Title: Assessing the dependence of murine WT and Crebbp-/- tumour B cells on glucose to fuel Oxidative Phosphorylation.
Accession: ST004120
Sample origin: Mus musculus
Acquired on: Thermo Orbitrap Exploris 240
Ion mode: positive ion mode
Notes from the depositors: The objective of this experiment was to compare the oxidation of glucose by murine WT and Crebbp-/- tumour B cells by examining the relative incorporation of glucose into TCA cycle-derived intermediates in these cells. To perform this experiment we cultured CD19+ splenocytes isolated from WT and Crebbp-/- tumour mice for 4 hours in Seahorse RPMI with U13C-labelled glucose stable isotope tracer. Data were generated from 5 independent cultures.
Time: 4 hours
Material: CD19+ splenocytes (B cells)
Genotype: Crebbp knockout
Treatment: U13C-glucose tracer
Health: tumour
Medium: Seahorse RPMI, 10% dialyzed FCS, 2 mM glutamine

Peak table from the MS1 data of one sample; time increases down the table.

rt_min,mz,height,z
7.10,149.128,8.3e4,-
7.10,461.130,6.6e4,-
7.10,274.057,5.9e4,-
7.13,212.090,5.5e5,-
7.13,244.118,7.8e4,-
7.13,261.160,6.0e4,-
7.13,191.111,5.9e4,-
7.15,95.061,1.1e6,-
7.15,161.107,1.0e6,-
7.15,336.612,9.3e4,-
7.15,216.066,8.4e4,-
7.15,474.162,6.9e4,-
7.15,229.199,6.6e4,-
7.15,559.158,5.7e4,-
7.15,242.158,5.4e4,-
7.16,424.187,3.2e5,1
7.16,236.073,3.0e5,-
7.16,316.162,1.5e5,-
7.16,271.101,1.3e5,-
7.16,482.189,9.8e4,-
7.16,657.256,7.4e4,-
7.16,234.085,5.1e4,-
7.18,212.090,6.4e5,-
7.18,425.179,2.0e5,1
7.18,87.044,1.6e5,-
7.18,263.074,9.0e4,-
7.18,328.624,6.5e4,-
7.18,427.154,6.2e4,-
7.18,551.210,6.2e4,-
7.18,232.112,6.0e4,-
7.18,419.316,5.7e4,-
7.18,617.220,5.7e4,-
7.18,502.276,5.2e4,-
7.18,283.165,5.1e4,-
7.20,102.055,8.9e5,1
7.20,339.621,3.3e5,-
7.20,405.199,2.9e5,1
7.20,375.117,1.9e5,-
7.20,461.139,1.5e5,1
7.20,241.130,1.2e5,-
7.20,290.598,5.7e4,-
7.21,250.051,8.6e5,-
7.21,74.060,5.2e5,-
7.21,331.153,1.6e5,-
7.21,445.666,1.3e5,-
7.21,564.210,7.4e4,-
7.21,236.150,7.2e4,-
7.21,369.101,7.1e4,-
7.21,189.123,6.7e4,-
7.21,212.111,6.6e4,-
7.21,353.123,6.0e4,-
7.21,172.097,5.8e4,-
7.23,656.253,3.1e5,-
7.23,164.029,1.4e5,-
7.23,212.082,1.2e5,-
7.23,416.028,8.2e4,-
7.23,447.170,6.0e4,-
7.23,405.190,5.3e4,-
7.23,106.075,5.3e4,-
7.23,582.273,5.2e4,-
7.24,128.082,1.3e5,-
7.24,252.049,7.0e4,-
7.24,235.077,5.2e4,-
7.26,276.192,2.9e5,1
7.26,371.316,1.3e5,-
7.26,487.279,1.2e5,-
7.26,340.123,9.0e4,-
7.26,96.064,6.9e4,-
7.26,421.174,5.8e4,-
7.27,578.274,1.6e5,-
7.27,193.095,1.3e5,-
7.27,251.054,7.0e4,-
7.27,406.189,6.8e4,-
7.27,172.110,6.1e4,-
7.27,199.133,5.6e4,-
7.29,382.201,3.6e5,1
7.30,574.095,2.0e5,-
7.30,191.103,1.5e5,-
7.30,176.092,1.0e5,-
7.32,172.116,4.1e5,-
7.32,570.180,3.6e5,-
7.32,174.087,2.4e5,-
7.32,288.144,8.0e4,-
7.32,584.128,7.3e4,-
7.34,579.112,1.7e5,-
7.34,359.092,1.4e5,-
7.34,381.074,1.2e5,-
7.34,464.636,5.8e4,-
7.35,484.107,5.6e5,1
7.35,169.986,1.9e5,-
7.35,194.102,1.4e5,-
7.35,810.133,1.0e5,-
7.35,224.128,1.0e5,-
7.35,506.088,7.8e4,-
7.35,695.195,7.1e4,-
7.35,401.214,6.9e4,-
7.35,500.071,6.7e4,-
7.37,420.015,1.1e5,-
7.37,204.995,9.0e4,-
7.37,162.076,5.7e4,-
7.38,118.086,7.2e5,1
7.38,587.139,3.5e5,1
7.38,462.125,2.1e5,-
7.38,413.999,1.6e5,-
7.38,250.150,1.0e5,-
7.38,269.211,8.1e4,-
7.38,546.614,6.2e4,-
7.38,314.033,5.3e4,-
7.40,712.154,2.9e5,1
7.40,337.110,1.7e5,-
7.40,593.183,1.3e5,-
7.40,127.021,1.2e5,-
7.40,332.149,6.6e4,-
7.41,349.118,1.5e5,-
7.41,323.175,9.5e4,-
7.41,109.076,8.5e4,-
7.41,370.197,8.0e4,-
7.41,92.071,7.1e4,-
7.41,430.073,6.6e4,-
7.41,878.620,6.4e4,-
7.41,256.166,5.4e4,-
7.41,843.212,5.4e4,-
7.43,143.049,4.4e5,-
7.43,222.113,2.6e5,-
7.43,114.055,2.1e5,-
7.43,257.080,1.9e5,-
7.43,168.069,1.5e5,-
7.43,585.555,1.2e5,-
7.43,514.276,1.1e5,1
7.43,697.101,1.1e5,-
7.43,529.092,9.6e4,-
7.43,84.044,7.1e4,-
7.43,878.107,6.7e4,-
7.43,637.072,5.8e4,-
7.43,180.102,5.4e4,-
7.44,626.081,1.1e6,1
7.44,376.051,9.0e5,-
7.44,523.048,6.1e5,-
7.44,507.110,4.6e5,1
7.44,648.063,3.5e5,1
7.44,632.125,3.5e5,1
7.44,518.093,2.8e5,-
7.44,751.096,2.5e5,-
7.44,757.139,2.1e5,-
7.44,882.154,1.5e5,-
7.44,395.025,1.3e5,-
7.44,325.143,1.0e5,-
7.44,108.011,1.0e5,-
7.44,779.122,9.9e4,-
7.44,718.198,9.4e4,-
7.44,702.601,8.4e4,-
7.44,270.010,8.3e4,-
7.44,241.180,7.8e4,-
7.44,808.145,5.1e4,-
7.46,773.078,7.5e5,1
7.46,876.110,1.8e5,-
7.46,144.982,1.8e5,-
7.46,387.036,1.3e5,-
7.46,378.047,1.1e5,-
7.46,210.043,9.9e4,-
7.46,167.049,9.1e4,-
7.46,753.606,7.7e4,-
7.46,469.198,7.5e4,-
7.46,759.136,7.4e4,-
7.46,890.122,7.4e4,-
7.46,753.092,7.3e4,-
7.46,710.570,7.2e4,1
7.46,582.547,7.1e4,-
7.46,768.122,7.1e4,-
7.46,286.201,6.8e4,-
7.46,714.150,6.3e4,-
7.46,240.171,6.1e4,-
7.46,643.107,6.1e4,-
7.46,388.342,5.8e4,-
7.46,223.169,5.7e4,-
7.46,104.107,5.4e4,-
7.46,699.579,5.3e4,-
7.47,212.089,6.3e5,-
7.47,92.062,3.1e5,-
7.47,132.063,3.0e5,-
7.47,898.091,1.1e5,-
7.47,765.108,9.5e4,1
7.47,246.134,8.5e4,-
7.47,837.169,7.9e4,-
7.47,362.084,7.8e4,-
7.47,843.154,6.3e4,-
7.47,394.189,6.2e4,-
7.47,215.158,5.8e4,-
7.47,425.363,5.8e4,-
7.47,243.134,5.4e4,-
7.49,261.120,6.8e5,-
7.49,133.074,3.2e5,-
7.49,132.069,2.8e5,-
7.49,132.085,1.3e5,-
7.49,525.044,9.9e4,-
7.49,146.980,9.8e4,-
7.49,284.106,9.6e4,-
7.49,332.517,7.2e4,-
7.49,524.051,6.0e4,-
7.49,208.170,5.1e4,-
7.50,212.100,9.5e5,-
7.50,398.033,6.0e5,-
7.50,212.103,5.9e5,-
7.50,148.004,4.1e5,-
7.50,132.079,4.0e5,-
7.50,465.099,2.0e5,-
7.50,212.105,2.0e5,-
7.50,593.124,1.5e5,-
7.50,718.139,1.4e5,-
7.50,212.109,1.4e5,-
7.50,212.107,1.3e5,-
7.50,273.019,9.6e4,-
7.50,400.029,9.5e4,-
7.50,628.592,8.7e4,-
7.50,132.060,8.2e4,-
7.50,715.129,7.3e4,-
7.50,804.212,6.8e4,-
7.50,589.135,6.5e4,-
7.50,692.098,6.0e4,-
7.50,472.265,5.6e4,-
7.52,468.109,2.7e5,-
7.52,98.071,2.6e5,-
7.52,218.080,2.3e5,-
7.52,734.136,1.9e5,-
7.52,215.070,1.1e5,-
7.52,438.061,1.0e5,-
7.52,132.082,1.0e5,-
7.52,330.010,9.3e4,-
7.52,566.085,8.2e4,-
7.52,336.087,8.2e4,-
7.52,398.021,8.2e4,-
7.52,590.114,7.7e4,-
7.52,226.994,6.4e4,-
7.52,679.197,5.3e4,-
7.52,551.172,5.2e4,-
7.54,859.151,2.4e5,1
7.54,230.096,1.9e5,-
7.54,609.122,1.6e5,-
7.54,174.124,1.3e5,-
7.54,114.066,1.1e5,-
7.54,554.182,9.1e4,-
7.54,449.052,7.4e4,-
7.54,149.023,5.6e4,-
7.54,524.135,5.4e4,-
7.54,545.030,5.2e4,-
7.54,671.628,5.1e4,-
7.55,95.061,1.0e6,-
7.55,343.164,1.0e6,1
7.55,133.074,6.9e5,-
7.55,212.089,5.9e5,-
7.55,506.088,1.2e5,-
7.55,280.092,1.0e5,-
7.55,481.098,9.8e4,-
7.55,239.201,5.2e4,-
7.57,484.107,6.6e5,1
7.57,500.071,1.2e5,-
7.57,475.276,1.0e5,-
7.57,246.022,9.2e4,-
7.57,421.599,8.1e4,-
7.57,380.174,6.9e4,-
7.57,317.154,5.1e4,-
7.58,169.986,3.4e5,-
7.58,359.092,2.1e5,-
7.58,295.001,9.2e4,-
7.58,572.176,6.3e4,-
7.58,123.055,5.7e4,-
7.58,673.212,5.6e4,-
7.58,174.112,5.4e4,-
7.60,193.095,9.7e4,-
7.60,571.183,9.4e4,-
7.60,464.636,6.0e4,-
7.60,185.960,5.4e4,-
7.60,616.287,5.1e4,-
7.61,236.073,2.6e5,-
7.61,375.057,6.0e4,-
7.61,85.076,5.8e4,-
7.61,482.405,5.8e4,-
7.63,170.058,4.1e5,-
7.63,129.066,3.3e5,-
7.63,157.074,5.4e4,-
7.65,570.180,3.3e5,-
7.65,381.074,1.6e5,-
7.65,291.069,1.4e5,-
7.65,256.059,6.2e4,-
7.65,252.049,5.9e4,-
7.66,592.162,7.1e4,-
7.66,206.139,7.0e4,-
7.66,397.184,5.9e4,-
7.66,445.666,5.5e4,-
7.66,166.975,5.3e4,-
7.66,502.728,5.2e4,-
7.68,406.189,8.8e4,-
7.68,511.733,6.9e4,-
7.68,212.033,6.4e4,-
7.69,106.086,3.7e5,-
7.69,405.200,2.7e5,1
7.69,110.071,2.1e5,-
7.69,339.621,2.0e5,-
7.69,275.091,8.8e4,-
7.69,216.066,7.0e4,-
7.69,290.035,6.8e4,-
7.71,110.027,4.9e5,-
7.71,321.115,8.2e4,-
7.72,95.061,9.7e5,-
7.72,277.199,6.3e4,-
7.74,405.209,1.6e5,1
7.74,226.107,5.7e4,-
7.76,656.253,4.1e5,1
7.76,416.028,1.1e5,-
7.76,396.111,9.7e4,-
7.76,178.059,7.6e4,-
7.76,123.092,5.3e4,-
7.76,360.181,5.1e4,-
7.77,212.099,1.1e6,-
7.77,147.081,6.8e5,-
7.77,402.128,3.1e5,1
7.77,367.165,2.4e5,-
7.77,130.054,1.7e5,-
7.77,189.123,1.6e5,-
7.77,505.161,1.1e5,-
7.77,380.134,1.1e5,-
7.77,391.131,8.5e4,-
7.77,527.143,6.4e4,-
7.77,283.263,5.5e4,-
7.79,380.146,6.9e5,1
7.79,130.046,1.8e5,-
7.79,226.050,1.7e5,-
7.79,461.139,1.7e5,-
7.79,591.234,1.3e5,-
7.79,399.120,8.3e4,-
7.79,353.075,7.8e4,-
7.79,521.126,7.1e4,-
7.79,239.149,6.4e4,-
7.79,209.038,6.1e4,-
7.79,423.647,5.3e4,-
7.80,147.072,9.2e5,-
7.80,118.086,6.8e5,-
7.80,191.040,5.4e5,-
7.80,147.071,2.6e5,-
7.80,147.070,2.5e5,-
7.80,461.184,1.8e5,-
7.80,499.144,1.5e5,-
7.80,337.097,1.4e5,-
7.80,526.203,1.3e5,-
7.80,564.162,9.9e4,-
7.80,210.072,9.7e4,-
7.80,671.149,8.8e4,-
7.80,226.994,8.4e4,-
7.80,548.198,7.7e4,-
7.80,666.133,7.4e4,-
7.80,436.142,6.8e4,-
7.80,225.016,6.5e4,-
7.80,104.107,6.5e4,-
7.80,211.133,6.3e4,-
7.80,175.133,6.0e4,-
7.80,239.201,5.2e4,-
7.82,186.124,4.7e5,-
7.82,477.162,4.5e5,1
7.82,185.032,4.1e5,-
7.82,152.093,3.3e5,-
7.82,152.032,2.9e5,-
7.82,151.048,2.9e5,-
7.82,331.093,2.8e5,-
7.82,337.110,2.4e5,-
7.82,542.181,2.3e5,-
7.82,225.054,2.1e5,-
7.82,369.020,1.4e5,-
7.82,158.096,1.2e5,-
7.82,388.129,7.8e4,-
7.82,359.162,7.6e4,-
7.82,548.185,7.5e4,-
7.82,483.166,7.0e4,-
7.82,493.107,6.7e4,-
7.82,519.179,6.3e4,-
7.82,247.048,5.7e4,-
7.82,209.154,5.5e4,-
7.82,856.142,5.4e4,-
7.83,148.073,1.1e6,1
7.83,293.146,8.4e5,1
7.83,315.128,8.0e5,1
7.83,223.144,2.1e5,1
7.83,315.115,2.0e5,-
7.83,370.234,1.2e5,-
7.83,135.066,9.8e4,-
7.85,213.101,1.8e5,-
7.85,340.154,1.3e5,-
7.85,188.092,1.1e5,-
7.85,216.159,6.1e4,-
7.85,182.190,5.3e4,-
7.85,270.148,5.2e4,-
7.86,95.061,1.0e6,-
7.86,147.073,9.5e5,-
7.86,212.089,4.4e5,-
7.86,192.138,2.3e5,-
7.86,171.076,2.2e5,-
7.86,147.084,2.0e5,-
7.86,147.068,1.9e5,-
7.86,85.048,1.7e5,-
7.86,147.086,1.4e5,-
7.86,317.077,1.2e5,-
